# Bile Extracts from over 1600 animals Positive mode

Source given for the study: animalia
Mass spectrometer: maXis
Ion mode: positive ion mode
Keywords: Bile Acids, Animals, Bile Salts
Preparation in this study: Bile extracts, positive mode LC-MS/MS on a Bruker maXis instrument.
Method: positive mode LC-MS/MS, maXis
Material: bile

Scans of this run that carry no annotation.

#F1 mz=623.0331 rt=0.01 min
[623.0319] 89, [558.0158] 31
[540.0066] 100, [477.9884] 37
[475.9911] 22, [455.9872] 18
[415.9711] 11, [413.9763] 17
[393.9715] 22, [331.9535] 13

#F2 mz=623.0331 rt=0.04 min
[623.0322] 98, [558.0184] 38
[540.0063] 100, [477.9909] 44
[475.9940] 27, [455.9868] 23
[415.9714] 16, [413.9760] 15
[393.9720] 23, [331.9532] 14

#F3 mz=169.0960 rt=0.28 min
[167.0856] 5, [133.0409] 5
[124.0848] 12, [121.0870] 28
[120.0843] 11, [105.0511] 5
[104.0589] 6, [104.0252] 5
[96.0708] 18, [95.0649] 100

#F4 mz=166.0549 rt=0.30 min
[149.0301] 9, [136.0536] 3
[121.0873] 12, [120.0836] 100
[118.0623] 3, [107.0534] 5
[104.0616] 13, [103.0574] 80
[102.0588] 6, [95.0616] 21

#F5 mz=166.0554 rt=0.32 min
[149.0345] 2, [121.0856] 11
[120.0834] 100, [120.0333] 3
[119.0791] 2, [104.0600] 9
[104.0432] 3, [103.0579] 81
[103.0125] 2, [95.0629] 7

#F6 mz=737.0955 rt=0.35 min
[624.0412] 3, [623.0315] 16
[622.0295] 100, [540.0073] 5
[175.1250] 2, [147.1133] 2
[116.0739] 29, [114.0701] 4

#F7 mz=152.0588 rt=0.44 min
[152.0565] 49, [136.0181] 11
[135.0343] 100, [135.0083] 20
[134.0483] 17, [128.0779] 12
[128.0476] 30, [110.0371] 79
[109.0418] 19, [107.0247] 21

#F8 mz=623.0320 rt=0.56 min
[623.0322] 89, [558.0145] 32
[540.0051] 100, [477.9897] 38
[475.9917] 25, [455.9854] 20
[415.9693] 15, [413.9761] 14
[393.9684] 24, [331.9547] 13

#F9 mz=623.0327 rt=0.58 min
[623.0317] 84, [558.0178] 32
[540.0058] 100, [477.9883] 39
[475.9947] 21, [455.9857] 21
[415.9731] 13, [413.9749] 14
[393.9689] 21, [331.9548] 15

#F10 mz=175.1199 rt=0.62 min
[173.0730] 94, [161.0507] 12
[155.0529] 5, [146.0622] 15
[145.0781] 55, [131.0742] 13
[130.0670] 100, [128.0534] 10
[116.0737] 5, [103.0599] 9

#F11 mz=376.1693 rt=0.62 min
[215.1408] 8, [202.1293] 11
[201.1241] 100, [184.1039] 12
[183.1175] 11, [157.1084] 7
[156.1027] 30, [148.0607] 12
[141.1034] 8, [127.0527] 9

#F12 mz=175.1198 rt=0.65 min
[173.0726] 73, [162.0430] 7
[155.0650] 10, [146.0631] 35
[145.0773] 60, [131.0739] 14
[130.0659] 100, [128.0516] 15
[103.0592] 7, [97.0696] 6

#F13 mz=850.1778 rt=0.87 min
[807.9950] 2, [372.1150] 2
[239.0844] 2, [232.1706] 3
[231.1714] 3, [230.1589] 16
[229.1547] 100, [229.0799] 3
[227.0724] 2, [116.0715] 19

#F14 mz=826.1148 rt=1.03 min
[623.0321] 10, [622.0320] 100
[621.9212] 8, [540.0157] 4
[206.1011] 4, [205.0954] 17
[189.0780] 9, [188.0726] 67
[188.0197] 3, [146.0611] 3

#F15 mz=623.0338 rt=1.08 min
[623.0322] 92, [558.0168] 34
[540.0065] 100, [477.9879] 40
[475.9948] 23, [455.9863] 19
[415.9695] 14, [413.9764] 16
[393.9677] 24, [331.9524] 16

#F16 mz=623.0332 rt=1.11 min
[623.0317] 94, [558.0166] 35
[541.0079] 12, [540.0067] 100
[477.9882] 41, [475.9962] 24
[455.9879] 22, [415.9688] 15
[413.9748] 14, [393.9713] 24

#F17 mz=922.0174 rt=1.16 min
[922.0124] 100, [838.2180] 1
[790.0134] 2, [789.9814] 1
[677.9828] 3, [677.9410] 2
[623.1439] 1, [299.1089] 1
[271.0424] 1, [250.9185] 1

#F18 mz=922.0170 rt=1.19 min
[922.0181] 100, [896.1063] 1
[789.9715] 2, [789.8802] 1
[717.1182] 2, [699.2919] 2
[677.9584] 3, [565.9843] 1
[268.0831] 1

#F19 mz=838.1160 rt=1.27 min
[624.0319] 5, [623.0344] 18
[622.0286] 100, [621.8474] 4
[357.0737] 6, [299.0578] 6
[239.0944] 6, [218.0950] 24
[217.1002] 37, [144.0850] 39

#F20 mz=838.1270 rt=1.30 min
[623.0377] 32, [622.0228] 100
[359.0243] 6, [355.0671] 8
[239.0924] 15, [219.0980] 10
[218.0946] 56, [217.0991] 25
[167.0567] 8, [144.0848] 18

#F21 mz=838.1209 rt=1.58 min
[624.0413] 3, [623.0331] 15
[622.0253] 100, [621.8730] 4
[540.0113] 5, [359.0301] 4
[219.0864] 4, [218.0938] 13
[217.0990] 43, [144.0831] 20

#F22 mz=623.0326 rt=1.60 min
[623.0326] 95, [558.0187] 34
[541.0096] 13, [540.0055] 100
[477.9884] 39, [475.9937] 27
[455.9872] 21, [415.9742] 14
[413.9771] 15, [393.9709] 22

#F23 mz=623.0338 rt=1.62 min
[623.0319] 92, [558.0181] 36
[541.0079] 14, [540.0066] 100
[477.9891] 39, [475.9944] 25
[455.9872] 21, [413.9727] 14
[393.9699] 25, [331.9520] 14

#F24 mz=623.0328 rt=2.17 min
[623.0330] 96, [558.0169] 37
[540.0046] 100, [477.9882] 42
[475.9948] 26, [455.9852] 22
[415.9694] 17, [413.9770] 16
[393.9706] 25, [331.9522] 13

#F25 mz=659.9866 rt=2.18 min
[444.2125] 10, [443.2006] 18
[425.1876] 13, [332.1474] 28
[310.1782] 12, [229.1181] 45
[217.1179] 100, [213.0865] 9
[211.1059] 10, [201.1255] 28

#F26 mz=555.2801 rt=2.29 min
[349.1474] 10, [323.1320] 11
[297.1164] 9, [216.1444] 22
[215.1395] 100, [215.0850] 11
[213.0865] 12, [209.0840] 14
[195.0751] 18, [179.0901] 11

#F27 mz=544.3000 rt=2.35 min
[332.1372] 15, [314.1345] 14
[229.1564] 16, [229.1252] 12
[217.1190] 100, [213.1668] 9
[185.1669] 29, [185.0945] 26
[185.0543] 9, [116.0731] 10

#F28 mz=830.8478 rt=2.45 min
[714.3687] 11, [713.3337] 26
[483.2577] 62, [483.1940] 9
[292.1043] 28, [275.0978] 12
[274.0926] 100, [231.0960] 29
[225.0434] 9, [204.0848] 15

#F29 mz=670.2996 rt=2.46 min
[513.2673] 50, [345.1758] 33
[292.0957] 20, [274.0928] 100
[256.0840] 14, [215.0614] 12
[204.0837] 17, [197.0467] 27
[186.0770] 16, [167.0331] 21

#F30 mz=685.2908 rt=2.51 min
[623.0280] 19, [622.0292] 100
[483.2508] 33, [455.2711] 11
[292.0837] 11, [275.1060] 12
[274.0921] 67, [231.0962] 17
[204.0899] 16, [167.0358] 16

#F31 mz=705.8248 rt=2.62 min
[643.9946] 12, [514.2607] 9
[513.2672] 46, [345.1791] 41
[292.1032] 23, [274.0900] 100
[256.0811] 9, [204.0894] 14
[186.0770] 13, [167.0292] 14

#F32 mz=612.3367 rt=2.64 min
[427.2233] 21, [426.2363] 100
[339.1638] 12, [337.1022] 13
[309.1562] 12, [272.1552] 35
[215.1379] 69, [213.1045] 15
[212.1069] 34, [155.0882] 15

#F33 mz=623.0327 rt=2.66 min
[623.0306] 90, [558.0186] 35
[540.0054] 100, [477.9894] 36
[475.9901] 28, [455.9862] 19
[415.9659] 13, [413.9770] 15
[393.9691] 23, [331.9512] 15

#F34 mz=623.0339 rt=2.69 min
[623.0311] 93, [558.0167] 35
[541.0142] 13, [540.0065] 100
[477.9879] 41, [475.9937] 27
[455.9867] 23, [415.9750] 15
[413.9746] 15, [393.9700] 24

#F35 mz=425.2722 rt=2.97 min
[310.2212] 9, [229.1530] 14
[211.1405] 15, [198.1272] 12
[197.1277] 91, [183.1458] 15
[170.1401] 15, [169.1352] 100
[116.0716] 7, [110.0784] 7

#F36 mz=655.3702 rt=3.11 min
[427.2424] 16, [409.2495] 8
[330.2014] 8, [230.1588] 20
[229.1541] 100, [229.1075] 13
[201.1263] 7, [199.1089] 20
[181.0997] 8, [171.1143] 29

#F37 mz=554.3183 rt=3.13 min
[344.1821] 24, [326.1672] 61
[230.1646] 13, [229.1573] 100
[215.1376] 13, [213.0874] 15
[211.1481] 30, [185.0948] 52
[183.1502] 57, [173.0985] 15

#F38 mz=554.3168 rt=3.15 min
[344.1798] 22, [326.1702] 56
[309.1440] 12, [230.1604] 10
[229.1570] 100, [213.0866] 18
[211.1505] 19, [185.0980] 24
[184.1552] 14, [183.1491] 65

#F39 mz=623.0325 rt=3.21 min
[623.0325] 89, [558.0195] 37
[540.0045] 100, [477.9881] 41
[475.9939] 22, [455.9858] 19
[415.9695] 12, [413.9759] 16
[393.9701] 21, [331.9539] 12

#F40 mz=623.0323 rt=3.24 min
[623.0330] 88, [558.0159] 35
[541.0066] 12, [540.0056] 100
[477.9890] 37, [475.9902] 22
[455.9869] 24, [415.9736] 13
[413.9774] 16, [393.9702] 27

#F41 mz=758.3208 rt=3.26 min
[530.1714] 16, [513.1447] 8
[502.1788] 8, [445.0829] 9
[429.1753] 12, [417.0877] 11
[282.1096] 12, [230.1591] 11
[229.1553] 100, [213.0884] 25

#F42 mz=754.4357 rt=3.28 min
[530.1809] 14, [513.1490] 8
[502.1845] 8, [445.0892] 9
[429.1772] 13, [417.0934] 13
[328.1832] 8, [282.1046] 10
[229.1551] 100, [213.0854] 30

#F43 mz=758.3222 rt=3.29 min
[758.3222] 8, [530.1705] 15
[445.0837] 7, [429.1782] 16
[417.0894] 9, [389.0902] 9
[282.1054] 10, [230.1579] 12
[229.1553] 100, [213.0879] 34

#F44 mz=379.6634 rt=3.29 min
[316.0932] 23, [286.0870] 10
[282.1098] 14, [230.1250] 9
[229.1533] 61, [214.0923] 12
[213.0894] 100, [185.0889] 20
[142.0752] 13, [120.0828] 9

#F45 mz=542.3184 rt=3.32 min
[498.3335] 14, [348.1983] 9
[245.1727] 16, [244.1658] 100
[237.1506] 18, [229.1611] 14
[226.1625] 10, [147.1168] 22
[129.1037] 22, [110.0771] 11

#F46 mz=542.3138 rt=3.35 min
[498.3313] 15, [301.1905] 7
[271.2075] 7, [244.1659] 100
[244.1117] 8, [237.1624] 21
[227.1464] 9, [226.1516] 8
[201.1212] 8, [147.1125] 22

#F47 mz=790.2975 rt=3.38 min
[790.3072] 8, [563.1500] 13
[562.1483] 24, [477.0518] 10
[449.0602] 13, [282.1006] 8
[249.0705] 9, [230.1586] 11
[229.1558] 100, [213.0879] 22

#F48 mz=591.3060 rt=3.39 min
[591.3088] 100, [573.3019] 6
[467.3015] 11, [466.2861] 32
[297.1523] 4, [277.0618] 4
[233.1482] 6, [231.0774] 4
[168.0951] 4, [130.0818] 4

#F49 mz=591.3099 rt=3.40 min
[591.3101] 100, [468.2863] 7
[467.3119] 14, [466.3131] 22
[466.2758] 27, [341.0907] 6
[263.1045] 9, [231.0990] 7
[182.0822] 7, [121.0365] 8

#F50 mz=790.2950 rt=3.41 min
[563.1519] 8, [562.1411] 22
[534.1553] 9, [517.1194] 9
[477.0510] 11, [449.0697] 20
[282.1096] 10, [230.1558] 12
[229.1542] 100, [213.0867] 21

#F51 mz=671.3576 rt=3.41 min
[344.1667] 11, [230.1563] 10
[230.1309] 11, [229.1552] 100
[229.1168] 57, [215.1101] 11
[202.1209] 9, [201.1256] 81
[185.0945] 13, [185.0749] 7

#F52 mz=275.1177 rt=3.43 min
[275.1153] 100, [257.1036] 9
[248.1259] 24, [247.1216] 66
[245.1049] 10, [245.0696] 6
[231.1016] 8, [230.0938] 7
[144.0807] 8, [120.0859] 9

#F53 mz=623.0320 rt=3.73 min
[623.0318] 92, [558.0187] 35
[541.0057] 14, [540.0060] 100
[477.9898] 33, [475.9941] 23
[455.9846] 21, [415.9729] 15
[413.9745] 16, [393.9666] 23

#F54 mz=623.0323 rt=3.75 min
[623.0320] 88, [558.0167] 33
[541.0093] 15, [540.0056] 100
[477.9889] 38, [475.9919] 21
[455.9858] 22, [413.9760] 15
[393.9691] 22, [331.9526] 12

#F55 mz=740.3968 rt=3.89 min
[456.2395] 8, [455.2264] 21
[383.2255] 12, [358.1792] 9
[330.1816] 8, [211.1442] 19
[184.1585] 9, [183.1481] 76
[183.1164] 6, [173.0937] 100

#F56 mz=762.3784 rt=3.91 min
[762.3819] 90, [360.0316] 8
[359.0332] 9, [301.0573] 8
[299.0532] 13, [285.0122] 9
[225.0431] 11, [185.0826] 15
[184.0755] 100, [184.0437] 10

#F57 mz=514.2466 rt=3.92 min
[353.2122] 48, [336.1968] 31
[335.1982] 100, [317.1934] 46
[293.1919] 19, [227.1394] 23
[211.1537] 18, [209.1325] 95
[208.0639] 17, [126.0219] 39

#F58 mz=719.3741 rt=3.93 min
[463.2471] 6, [462.2643] 8
[319.2383] 7, [231.0947] 8
[210.0698] 6, [206.1005] 8
[204.0892] 100, [186.0737] 20
[168.0706] 8, [126.0590] 22

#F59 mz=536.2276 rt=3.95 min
[520.2767] 9, [502.2611] 20
[485.2476] 8, [484.2492] 31
[462.2685] 14, [411.2113] 23
[359.2229] 9, [337.2540] 12
[319.2426] 13, [148.0058] 100

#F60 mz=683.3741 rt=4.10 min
[622.0249] 100, [621.9639] 28
[455.2304] 17, [358.1743] 26
[326.2131] 21, [326.1903] 19
[212.1422] 18, [211.1455] 84
[183.1504] 90, [116.0752] 20

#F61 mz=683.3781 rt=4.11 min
[623.0423] 19, [622.0270] 100
[621.9486] 13, [539.9980] 12
[455.2233] 12, [359.0225] 14
[327.2027] 9, [326.1990] 10
[211.1398] 30, [183.1489] 65

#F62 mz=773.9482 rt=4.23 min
[516.2980] 11, [499.2894] 9
[498.2868] 28, [482.2773] 4
[481.2786] 13, [480.2758] 45
[464.2672] 8, [463.2685] 31
[462.2653] 100, [337.2514] 16

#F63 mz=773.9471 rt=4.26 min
[516.2977] 11, [499.2904] 8
[498.2868] 28, [481.2803] 14
[480.2760] 49, [464.2660] 9
[463.2694] 30, [462.2655] 100
[338.2542] 5, [337.2508] 17

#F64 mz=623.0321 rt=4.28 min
[623.0310] 100, [558.0154] 33
[541.0078] 12, [540.0057] 100
[477.9877] 41, [475.9934] 23
[455.9865] 19, [415.9726] 14
[413.9745] 15, [393.9700] 23

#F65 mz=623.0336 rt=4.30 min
[623.0319] 97, [558.0162] 33
[541.0080] 13, [540.0058] 100
[477.9887] 41, [475.9925] 27
[455.9880] 20, [415.9709] 16
[413.9774] 16, [393.9702] 24

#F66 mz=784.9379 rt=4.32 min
[539.2816] 30, [538.2794] 100
[520.2709] 22, [498.2793] 18
[481.2800] 15, [480.2784] 45
[463.2689] 23, [462.2658] 95
[337.2523] 21, [184.0717] 23

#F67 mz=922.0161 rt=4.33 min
[922.0167] 100, [789.9869] 3
[677.9979] 3, [554.2167] 4
[538.2808] 3, [520.2725] 2
[480.2821] 6, [462.2610] 6
[337.2599] 3, [213.1649] 2

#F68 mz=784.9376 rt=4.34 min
[539.2930] 16, [538.2831] 63
[520.2687] 24, [520.2361] 11
[498.2775] 15, [480.2775] 53
[463.2543] 18, [462.2649] 62
[337.2526] 12, [184.0745] 100

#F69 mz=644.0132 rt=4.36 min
[641.3531] 6, [573.2523] 11
[572.2456] 14, [556.2593] 7
[555.2401] 22, [554.2438] 100
[554.1148] 6, [480.3119] 7
[227.1399] 5, [148.0137] 6

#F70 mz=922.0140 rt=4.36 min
[922.0124] 100, [789.9854] 5
[677.9454] 3, [560.2682] 6
[560.2461] 5, [554.2438] 5
[538.2674] 3, [498.2923] 3
[462.2020] 3, [203.1732] 2

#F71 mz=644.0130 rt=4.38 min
[573.2831] 7, [573.2507] 5
[572.2613] 11, [556.2473] 9
[555.2481] 29, [555.1991] 5
[554.2457] 100, [554.1457] 7
[498.3264] 4, [213.9644] 4

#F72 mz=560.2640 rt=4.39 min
[560.2609] 100, [558.2469] 6
[554.2690] 3, [543.2701] 2
[524.2419] 6, [484.2716] 3
[338.2588] 3, [337.2653] 3
[148.0010] 3, [126.0205] 3

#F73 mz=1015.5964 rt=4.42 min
[520.2711] 29, [516.2953] 9
[499.2928] 8, [498.2820] 24
[481.2874] 12, [480.2741] 36
[464.2711] 12, [463.2698] 33
[462.2658] 100, [337.2485] 15

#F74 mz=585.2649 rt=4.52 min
[566.3853] 12, [551.2379] 13
[549.2780] 12, [549.2365] 34
[425.2354] 32, [424.2290] 100
[382.1813] 25, [333.2171] 20
[323.2353] 23, [182.0692] 18

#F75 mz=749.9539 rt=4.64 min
[483.2930] 4, [482.2915] 11
[466.2835] 9, [465.2840] 31
[464.2808] 100, [339.2669] 3
[208.0651] 2

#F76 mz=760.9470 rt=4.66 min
[523.2867] 21, [522.2842] 58
[505.2773] 12, [504.2745] 30
[486.2647] 25, [482.2931] 13
[466.2834] 9, [465.2850] 27
[464.2799] 100, [184.0749] 37

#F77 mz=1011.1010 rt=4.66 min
[999.6050] 10, [523.2876] 31
[522.2838] 93, [504.2740] 12
[500.3006] 16, [483.2946] 11
[482.2928] 42, [466.2846] 8
[465.2827] 29, [464.2804] 100

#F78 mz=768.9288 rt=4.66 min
[523.2944] 5, [522.2834] 30
[504.2712] 9, [502.2171] 5
[486.2656] 9, [482.2905] 9
[466.2818] 10, [465.2849] 34
[464.2808] 100, [339.2617] 6

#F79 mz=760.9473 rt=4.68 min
[523.2889] 18, [522.2860] 62
[505.2796] 8, [504.2754] 28
[486.2626] 22, [482.2892] 12
[466.2836] 10, [465.2827] 29
[464.2823] 100, [184.0754] 49

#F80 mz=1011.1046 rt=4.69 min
[524.2861] 12, [523.2876] 30
[522.2844] 100, [504.2762] 11
[500.3008] 16, [483.2958] 12
[482.2933] 47, [466.2812] 11
[465.2834] 38, [464.2816] 98

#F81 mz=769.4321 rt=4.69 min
[523.2885] 7, [522.2851] 37
[504.2787] 13, [502.2213] 9
[486.2656] 16, [482.2943] 8
[466.2780] 10, [465.2848] 39
[464.2804] 100, [339.2699] 5

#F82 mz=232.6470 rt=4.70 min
[177.1293] 13, [173.1368] 17
[161.1279] 16, [159.1166] 18
[147.1217] 30, [145.1019] 23
[135.1161] 13, [126.0240] 100
[119.0908] 14, [108.0130] 15

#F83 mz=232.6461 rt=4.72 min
[183.1162] 10, [161.1340] 22
[159.1184] 13, [147.1202] 24
[145.1035] 19, [135.1198] 16
[133.1048] 12, [126.0241] 100
[108.0165] 24, [105.0746] 15

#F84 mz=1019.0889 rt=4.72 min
[999.6147] 6, [523.2882] 27
[522.2855] 100, [504.2757] 9
[500.3051] 12, [483.2966] 7
[482.2953] 26, [466.2807] 6
[465.2810] 17, [464.2791] 58

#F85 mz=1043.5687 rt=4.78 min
[1043.5704] 15, [1023.5699] 9
[546.2872] 12, [545.2669] 35
[544.2680] 100, [523.2869] 22
[522.2864] 55, [500.2896] 12
[482.2959] 10, [464.2780] 28

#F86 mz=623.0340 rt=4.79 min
[623.0322] 85, [558.0172] 32
[540.0067] 100, [477.9908] 37
[475.9952] 23, [455.9874] 17
[415.9702] 16, [413.9760] 17
[393.9713] 22, [331.9554] 12

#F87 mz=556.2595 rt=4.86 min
[554.2416] 12, [518.1976] 8
[502.2756] 7, [476.3419] 18
[476.2900] 9, [475.3351] 100
[458.3300] 16, [457.3302] 40
[377.2832] 10, [173.1407] 7

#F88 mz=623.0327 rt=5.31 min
[623.0314] 95, [558.0170] 37
[541.0129] 13, [540.0071] 100
[477.9866] 42, [475.9949] 24
[455.9882] 22, [415.9719] 13
[393.9674] 20, [331.9499] 14

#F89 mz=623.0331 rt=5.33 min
[623.0311] 78, [558.0179] 33
[540.0071] 100, [477.9900] 38
[475.9944] 26, [455.9870] 22
[415.9754] 13, [413.9766] 11
[393.9693] 24, [331.9499] 12

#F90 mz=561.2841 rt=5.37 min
[561.2802] 43, [545.2595] 4
[540.2615] 14, [527.2812] 4
[526.3021] 4, [522.2595] 4
[441.3207] 6, [203.1597] 4
[144.9398] 6, [142.9415] 100

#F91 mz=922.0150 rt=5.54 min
[922.0160] 100, [789.9913] 4
[622.0337] 10, [303.3010] 16
[302.3040] 63, [285.2943] 10
[285.2469] 5, [284.2901] 39
[282.2748] 12, [223.0459] 4

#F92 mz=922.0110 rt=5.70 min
[922.0245] 100, [783.5872] 5
[531.2681] 5, [483.3210] 5
[440.3658] 6, [439.3623] 22
[429.3201] 4, [282.2836] 6
[164.9221] 9, [135.0070] 4

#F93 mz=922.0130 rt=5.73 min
[922.0191] 100, [789.9935] 8
[789.9365] 5, [721.1193] 5
[677.9931] 5, [384.2416] 5
[297.1803] 5, [252.2676] 6
[247.2183] 6, [217.1311] 6

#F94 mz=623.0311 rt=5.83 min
[623.0338] 100, [558.0161] 33
[541.0146] 17, [540.0040] 100
[477.9907] 37, [475.9887] 28
[455.9877] 19, [413.9775] 16
[393.9702] 21, [331.9560] 17

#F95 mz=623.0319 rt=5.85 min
[623.0316] 86, [558.0169] 34
[540.0072] 100, [477.9878] 39
[475.9948] 22, [455.9835] 18
[415.9736] 18, [413.9804] 16
[393.9641] 21, [331.9552] 12

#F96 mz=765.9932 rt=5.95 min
[763.6044] 3, [762.5948] 16
[518.3049] 7, [518.2648] 3
[496.3505] 4, [459.2470] 3
[186.0784] 10, [185.0791] 28
[184.0748] 100, [104.1101] 6

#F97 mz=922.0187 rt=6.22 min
[922.0193] 100, [782.5744] 7
[723.4711] 6, [695.2488] 6
[599.4903] 6, [578.5400] 5
[518.2475] 6, [303.0506] 6
[146.9838] 10, [135.0019] 14

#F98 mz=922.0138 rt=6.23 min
[922.0139] 100, [789.9554] 7
[783.5495] 7, [723.5013] 6
[643.9929] 6, [600.4895] 7
[599.4815] 8, [577.5275] 8
[184.0768] 8, [146.9822] 18

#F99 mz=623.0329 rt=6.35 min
[623.0335] 91, [558.0166] 31
[541.0081] 13, [540.0046] 100
[477.9926] 43, [475.9924] 22
[455.9855] 22, [415.9698] 18
[413.9704] 15, [393.9670] 23

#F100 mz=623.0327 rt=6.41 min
[623.0319] 100, [558.0201] 38
[540.0106] 97, [477.9907] 28
[475.9934] 16, [455.9902] 21
[415.9705] 14, [413.9749] 20
[393.9712] 24, [331.9543] 14
